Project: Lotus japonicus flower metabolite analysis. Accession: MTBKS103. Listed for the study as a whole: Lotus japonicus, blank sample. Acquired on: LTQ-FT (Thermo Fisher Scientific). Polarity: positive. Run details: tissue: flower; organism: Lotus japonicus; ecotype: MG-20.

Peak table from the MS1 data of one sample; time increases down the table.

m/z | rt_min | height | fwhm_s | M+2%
249.206 | 47.12 | 4.6e4 | 4 | -
272.191 | 47.14 | 4.3e4 | 3 | -
271.188 | 47.14 | 5.9e4 | 10 | -
260.111 | 47.17 | 3.8e4 | 3 | -
224.185 | 47.19 | 1.0e5 | 3 | -
328.234 | 47.20 | 9.2e4 | 3 | -
344.227 | 47.20 | 7.0e4 | 3 | -
300.202 | 47.20 | 2.0e4 | 9 | -
252.218 | 47.22 | 5.8e4 | 2 | -
260.112 | 47.27 | 4.2e4 | 2 | -
327.203 | 47.30 | 2.8e4 | 3 | -
266.233 | 47.33 | 4.9e4 | 16 | -
260.111 | 47.36 | 5.3e4 | 3 | -
285.212 | 47.38 | 1.8e4 | 3 | -
454.293 | 47.39 | 2.0e4 | 11 | -
294.264 | 47.41 | 9.3e4 | 19 | -
284.206 | 47.42 | 1.4e5 | 3 | -
309.206 | 47.43 | 3.2e4 | 11 | -
252.219 | 47.44 | 4.9e4 | 3 | -
271.188 | 47.44 | 6.3e4 | 14 | -
285.212 | 47.47 | 3.2e4 | 3 | -
344.227 | 47.49 | 7.2e4 | 4 | -
260.112 | 47.49 | 3.6e4 | 3 | -
388.253 | 47.50 | 3.6e4 | 3 | -
249.206 | 47.52 | 5.5e4 | 16 | -
300.202 | 47.52 | 2.2e4 | 104 | -
266.233 | 47.54 | 4.9e4 | 7 | -
239.147 | 47.57 | 7.8e4 | 3 | -
936.553 | 47.59 | 1.8e4 | 15 | -
294.264 | 47.60 | 9.2e4 | 9 | -
249.206 | 47.66 | 5.4e4 | 4 | -
266.233 | 47.66 | 4.6e4 | 5 | -
271.188 | 47.73 | 6.1e4 | 5 | -
294.264 | 47.74 | 8.9e4 | 40 | -
240.179 | 47.77 | 8.0e4 | 3 | -
249.206 | 47.79 | 4.7e4 | 8 | -
284.207 | 47.82 | 3.5e4 | 7 | -
266.232 | 47.86 | 4.7e4 | 6 | -
261.131 | 47.87 | 1.8e4 | 22 | -
285.211 | 47.89 | 2.7e4 | 3 | -
